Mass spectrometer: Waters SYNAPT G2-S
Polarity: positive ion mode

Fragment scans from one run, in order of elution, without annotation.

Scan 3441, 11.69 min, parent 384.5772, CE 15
strong (>30%): 136.082
medium (5-30%): 82.084 163.127 165.056 175.168 195.136 205.221 242.946 243.144 243.904 247.955 260.109 261.143 283.258 295.700 310.295 320.376 323.400 325.297 330.076 338.875 343.811 358.854 379.844
weak (<5%): 133.104 282.261 286.216 331.001

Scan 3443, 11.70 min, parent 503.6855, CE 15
strong (>30%): 136.081 261.142
medium (5-30%): 99.080 100.057 115.065 133.088 134.063 137.088 137.115 145.110 171.102 184.121 214.105 215.164 238.270 243.135 250.268 251.106 268.276 331.154 359.188 397.299 428.045 461.819 462.163 471.304 489.420 501.878

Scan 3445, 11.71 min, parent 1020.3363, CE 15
strong (>30%): 513.377 514.381 1020.337
medium (5-30%): 136.082 411.317 428.046 515.377
weak (<5%): 159.080 261.142 410.037

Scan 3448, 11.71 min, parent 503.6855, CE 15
strong (>30%): 132.071 136.082 243.134 261.143 428.044
medium (5-30%): 69.088 81.089 85.087 102.054 109.122 130.104 135.053 142.107 159.082 173.127 184.117 193.177 232.121 246.136 250.271 259.127 263.143 293.314 295.222 312.063 398.304 428.997 429.053

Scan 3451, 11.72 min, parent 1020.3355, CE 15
strong (>30%): 513.377 514.381 1020.336
medium (5-30%): 136.083 261.145 411.315 428.047 515.379
weak (<5%): 410.037 412.318 611.349

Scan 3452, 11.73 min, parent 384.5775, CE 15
strong (>30%): 93.089 136.083 142.105
medium (5-30%): 109.087 113.023 114.061 124.132 142.144 149.151 159.140 163.165 173.153 181.179 202.151 220.232 250.175 261.154 264.075 275.186 282.191 282.263 324.894 342.101 342.118 358.931 361.947 366.063 369.260

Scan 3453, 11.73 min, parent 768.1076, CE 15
strong (>30%): 261.147
medium (5-30%): 136.081 142.108 222.072 259.190 262.148 263.140 263.153 312.127 410.040 428.050 429.054 507.238 508.008 557.852 587.402 590.428 768.118
weak (<5%): 92.006 114.055 159.080 184.119 243.135 264.143 341.106 448.294 578.135 754.423

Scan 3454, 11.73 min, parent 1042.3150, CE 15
strong (>30%): 513.378 1042.317
medium (5-30%): 261.143 330.074 423.310 424.314 433.291 434.299 450.029 514.380 615.304 615.321 616.324 626.789 633.329 634.327 1039.641
weak (<5%): 132.070 334.047 425.301 425.325 432.016 433.301 504.662 514.365 515.382 713.280 866.483

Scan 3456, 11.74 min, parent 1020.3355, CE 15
strong (>30%): 513.377 514.380 1020.336
medium (5-30%): 136.082 411.315 428.047 515.377
weak (<5%): 159.078 261.144 412.319

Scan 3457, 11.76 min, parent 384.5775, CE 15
strong (>30%): 91.071 97.121 98.042 98.051 99.004 107.114 136.863 137.078 142.098 177.016 199.163 206.075 261.146 264.253 266.194 273.093 275.716 290.279 298.295 324.030 371.222
medium (5-30%): 260.139 283.255 291.307

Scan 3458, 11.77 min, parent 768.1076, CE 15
strong (>30%): 136.082 261.145 428.047
medium (5-30%): 125.100 149.093 159.077 184.117 243.133 262.144 262.150 263.144 341.110 573.358 755.558 768.098 768.109
weak (<5%): 72.064 88.041 132.066 174.082 294.018 341.098 397.445 440.239 507.275 508.990 514.257 599.868

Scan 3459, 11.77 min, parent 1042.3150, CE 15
strong (>30%): 330.077 513.378 633.327 1042.315
medium (5-30%): 314.976 314.985 331.079 334.048 423.312 423.318 433.289 433.299 434.301 450.026 451.030 463.182 514.380 515.367 515.378 535.353 615.320 616.326 634.319 635.321
weak (<5%): 312.066 435.301 536.359 976.338

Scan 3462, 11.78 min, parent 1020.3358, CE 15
strong (>30%): 513.377 514.381 1020.334
medium (5-30%): 136.082 261.146 411.315 428.048 515.377

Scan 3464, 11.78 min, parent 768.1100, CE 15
strong (>30%): 261.145 428.043
medium (5-30%): 136.079 184.118 243.138 263.139 320.297 428.056 606.622 768.118
weak (<5%): 175.072 262.143 263.153 341.110 341.898 489.739 508.009 520.266 542.795 598.992 720.696 739.152

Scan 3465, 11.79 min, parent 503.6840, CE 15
strong (>30%): 136.083 261.146 428.046
medium (5-30%): 95.107 97.048 115.069 116.053 136.144 159.077 166.108 171.134 184.113 243.139 250.274 262.150 280.247 302.138 311.312 312.067 320.856 333.256 353.154 438.965 461.267 461.453 469.508 476.347 500.367

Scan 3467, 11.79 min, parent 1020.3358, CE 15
strong (>30%): 513.377 514.380 1020.336
medium (5-30%): 136.082 261.147 411.316 428.047 515.382
weak (<5%): 410.038 412.318

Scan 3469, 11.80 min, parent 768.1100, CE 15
strong (>30%): 136.082 261.145 768.113
medium (5-30%): 99.077 124.100 132.069 137.086 159.081 184.114 231.133 243.137 262.148 263.149 410.061 428.047 430.047 454.977 468.385 595.461
weak (<5%): 130.052 130.105 177.016 177.022 240.256 262.225 330.076 428.832 756.972

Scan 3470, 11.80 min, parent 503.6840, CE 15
strong (>30%): 136.083 238.278 261.145
medium (5-30%): 63.025 81.090 95.855 115.061 119.055 132.066 132.071 137.086 175.075 251.275 261.153 262.153 278.991 305.176 342.176 347.102 385.077 410.035 415.042 428.050 429.049 461.270 487.466 498.348 499.374

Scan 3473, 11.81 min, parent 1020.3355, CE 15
strong (>30%): 513.377 514.381 1020.335
medium (5-30%): 136.082 261.146 411.315 428.047 515.380
weak (<5%): 429.048

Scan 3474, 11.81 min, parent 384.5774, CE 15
strong (>30%): 109.081 121.051 136.083 261.147 277.892
medium (5-30%): 88.041 105.063 109.097 119.051 119.057 121.121 135.049 137.084 142.050 145.036 171.077 178.981 188.053 192.969 197.136 198.906 248.198 270.057 341.082 343.674 353.134

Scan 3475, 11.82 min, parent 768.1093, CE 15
strong (>30%): 261.145
medium (5-30%): 136.082 142.106 159.078 243.132 262.150 347.197 428.047 508.014 768.113
weak (<5%): 88.041 98.045 99.076 114.057 115.154 158.079 175.073 184.114 214.094 299.682 413.355 428.057 428.823 482.947 583.040 612.911 729.074 750.286

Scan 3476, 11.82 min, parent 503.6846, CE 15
strong (>30%): 136.082 261.146
medium (5-30%): 69.087 95.105 106.968 109.122 121.120 126.090 130.051 132.068 137.086 159.078 174.098 235.075 251.268 259.134 263.227 264.086 401.220 407.345 407.353 410.038 442.378 463.277 468.392 470.684 489.998 496.358

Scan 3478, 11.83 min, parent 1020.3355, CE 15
strong (>30%): 513.377 1020.336
medium (5-30%): 136.082 411.313 428.048 514.380 515.375
weak (<5%): 261.146 410.040

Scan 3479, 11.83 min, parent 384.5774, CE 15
strong (>30%): 107.105 111.062 136.080 136.084 143.107 149.154 158.111 165.095 259.812 261.139 266.189 348.271
medium (5-30%): 93.088 110.091 132.954 297.207 301.231 367.306 367.354

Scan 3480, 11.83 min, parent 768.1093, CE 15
strong (>30%): 261.145
medium (5-30%): 130.109 136.081 142.106 243.135 262.149 263.143 428.044 535.884 768.109
weak (<5%): 330.081 363.347 410.036 470.122 493.395 646.439 669.317 751.422

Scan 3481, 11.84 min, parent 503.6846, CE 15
strong (>30%): 136.083
medium (5-30%): 88.040 89.080 130.117 132.066 137.088 159.075 177.016 225.262 243.132 250.273 261.140 261.147 261.153 262.141 265.106 312.068 319.279 330.077 341.107 342.104 407.342 428.040 428.051 428.812 486.251 487.157 487.218

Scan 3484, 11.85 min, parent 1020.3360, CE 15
strong (>30%): 513.378 1020.335
medium (5-30%): 136.083 411.315 428.048 514.381 515.379
weak (<5%): 159.079 261.145 410.038

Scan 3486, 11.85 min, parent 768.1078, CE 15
strong (>30%): 261.145
medium (5-30%): 136.081 262.148 263.145 410.037 428.043 768.112
weak (<5%): 124.098 132.067 243.142 440.439 508.017 521.401 563.533 577.519 578.524 678.708 710.819

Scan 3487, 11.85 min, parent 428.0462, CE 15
strong (>30%): 136.082
medium (5-30%): 121.123 136.096 137.078 137.085 159.004 231.132 251.941 253.310 269.164 272.768 298.193 311.306 323.131 327.149 355.245 402.347 428.047
weak (<5%): 99.006 135.011 185.090 251.069 309.318 384.141 396.265

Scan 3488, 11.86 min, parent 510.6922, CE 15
strong (>30%): 136.082 261.145
medium (5-30%): 67.072 88.041 99.075 132.068 184.115 243.135 262.150 263.141 330.073 428.046 428.057 508.008
weak (<5%): 72.066 113.080 114.058 114.113 159.078 159.083 167.110 254.970 290.778 411.309 429.043 430.052 431.332

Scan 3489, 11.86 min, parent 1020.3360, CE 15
strong (>30%): 513.377 1020.338
medium (5-30%): 136.083 411.316 428.047 514.379 515.382
weak (<5%): 261.146 410.039 429.049

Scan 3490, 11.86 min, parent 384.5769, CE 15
strong (>30%): 136.083 145.125
medium (5-30%): 72.064 97.047 114.060 133.112 146.128 158.142 158.910 164.038 192.062 211.169 261.143 261.149 283.104 283.185 293.910 298.117 311.081 331.072 338.172 367.297 368.351 369.153 371.175

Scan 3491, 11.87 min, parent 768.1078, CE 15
strong (>30%): 261.146
medium (5-30%): 132.070 235.949 262.144 262.152 428.047 428.058 508.009 597.291 768.111
weak (<5%): 72.062 136.079 137.086 159.078 159.082 195.018 243.133 340.236 341.108 350.272 404.145 526.237 578.523 605.464 707.329 744.723

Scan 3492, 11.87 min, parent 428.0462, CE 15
strong (>30%): 136.082
medium (5-30%): 131.106 146.983 197.149 215.096 281.250 313.091 330.077 339.037 409.336 412.349 417.881 428.047
weak (<5%): 137.084 159.134 177.131 234.215 244.127 276.130 291.045 308.314 403.329

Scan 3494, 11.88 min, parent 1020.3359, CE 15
strong (>30%): 513.377 514.378 1020.337
medium (5-30%): 411.317 428.046 515.381
weak (<5%): 136.084 159.078 261.146 429.049

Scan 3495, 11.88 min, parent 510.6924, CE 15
strong (>30%): 136.083 261.145 428.046
medium (5-30%): 67.072 88.041 132.067 132.070 137.077 137.084 142.108 159.079 262.150 263.141 312.071 330.070 411.319 508.006
weak (<5%): 95.068 97.121 113.079 124.097 133.072 313.247 410.039 411.042 469.142 471.423 495.348

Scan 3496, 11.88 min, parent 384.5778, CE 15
strong (>30%): 92.043 136.082 147.072 154.144 191.054 192.192 380.132
medium (5-30%): 72.060 119.054 137.083 149.149 169.116 183.136 192.061 202.152 216.065 241.127 241.224 262.748 269.243 280.244 282.087 286.773 303.195 305.246 341.267 347.201 367.113

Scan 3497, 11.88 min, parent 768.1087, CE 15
strong (>30%): 261.144
medium (5-30%): 136.082 136.086 159.080 262.148 330.078 410.036 428.048 485.795 576.506 578.519 768.103
weak (<5%): 115.052 132.070 207.158 209.227 243.137 255.100 341.320 351.269 429.053 431.453 508.011 593.531 598.484 611.804 692.020 753.283

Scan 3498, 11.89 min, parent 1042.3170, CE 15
strong (>30%): 433.299 513.380 1042.314
medium (5-30%): 124.097 259.116 261.145 312.065 330.077 330.084 423.307 434.300 450.026 513.369 514.375 514.388 515.385 615.319 615.329 633.314 633.327 634.325 678.923 687.217 811.818 910.761 962.993 975.508
weak (<5%): 335.115

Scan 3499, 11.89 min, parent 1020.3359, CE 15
strong (>30%): 513.377 514.379 1020.336
medium (5-30%): 136.082 261.146 410.036 411.316 428.046 515.383
weak (<5%): 412.317

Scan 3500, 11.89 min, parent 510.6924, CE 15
strong (>30%): 136.083 261.145
medium (5-30%): 99.075 132.070 137.086 142.107 184.118 243.138 262.149 428.048 508.003
weak (<5%): 67.072 81.090 87.046 88.039 119.059 130.107 141.072 159.080 235.263 263.138 330.069 410.036 488.284

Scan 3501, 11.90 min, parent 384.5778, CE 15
strong (>30%): 109.072 136.082 137.086 146.082 186.156
medium (5-30%): 72.060 81.087 105.089 119.056 119.109 129.089 142.071 145.071 146.119 159.077 178.093 185.110 192.157 282.263 314.162 316.321 344.124 347.262 361.158 365.187 367.317 368.275 371.291

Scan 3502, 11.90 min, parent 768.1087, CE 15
strong (>30%): 136.082 261.145 428.043
medium (5-30%): 110.899 130.113 132.067 183.133 199.177 244.142 262.150 493.400 508.020 768.111
weak (<5%): 134.055 243.115 262.140 265.274 312.065 313.291 330.069 353.754 410.052 439.391 494.396 508.002 753.362

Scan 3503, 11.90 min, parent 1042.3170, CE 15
strong (>30%): 433.298 513.376 633.329 1042.325
medium (5-30%): 140.130 217.143 259.116 261.144 314.986 330.077 334.052 423.316 434.303 450.029 451.031 514.382 514.392 535.352 535.366 615.310 615.325 616.311 616.326 635.318 735.534 791.082 994.588 1001.544

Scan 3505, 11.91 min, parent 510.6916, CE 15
strong (>30%): 136.082 261.145
medium (5-30%): 109.123 142.111 262.147 304.161 312.068 326.207 410.032 427.832 428.046 428.052 508.004
weak (<5%): 72.063 103.894 115.101 206.976 243.134 333.347 341.108 392.092 395.888 410.045 419.068 429.049 430.659 444.500 469.332

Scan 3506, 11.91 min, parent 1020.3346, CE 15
strong (>30%): 513.377 514.381 1020.335
medium (5-30%): 136.082 261.145 411.315 428.048 515.377
weak (<5%): 159.080 412.314

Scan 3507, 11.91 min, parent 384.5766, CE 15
strong (>30%): 103.071 125.151 129.087 136.080 136.084 144.005 145.125 159.075 161.857 197.112 210.084 216.747 229.137 252.253 284.107 292.239 299.209 300.156 315.116
medium (5-30%): 119.055 122.970 129.843 142.107 160.141 173.151 266.262 317.705 367.788

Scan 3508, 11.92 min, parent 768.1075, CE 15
strong (>30%): 261.144 428.047 768.109
medium (5-30%): 136.086 184.122 212.886 227.920 241.851 243.137 262.149 430.131 467.383 472.746 508.004 542.397 600.680 702.203 751.293
weak (<5%): 160.084 210.848 263.150 323.098 337.217 424.780 429.047 430.050 453.435 727.547

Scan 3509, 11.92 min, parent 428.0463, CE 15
strong (>30%): 136.082
medium (5-30%): 93.055 119.055 137.087 161.153 243.133 272.108 311.310 311.715 329.172 348.090 387.135 402.921 412.193 428.048
weak (<5%): 99.002 124.993 137.078 138.007 153.819 256.941 284.168 308.309 308.341 314.305 350.270 367.270 411.223

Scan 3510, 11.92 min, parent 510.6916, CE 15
strong (>30%): 136.082 261.146
medium (5-30%): 72.063 81.090 132.067 159.080 185.119 428.045 495.395
weak (<5%): 55.016 88.041 109.122 113.080 151.169 179.136 198.096 219.929 231.138 262.147 330.078 402.033 410.036 429.053 441.795 508.007

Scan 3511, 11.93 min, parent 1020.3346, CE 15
strong (>30%): 513.377 1020.336
medium (5-30%): 136.082 411.314 428.046 514.380 515.377
weak (<5%): 159.080 261.146 412.320
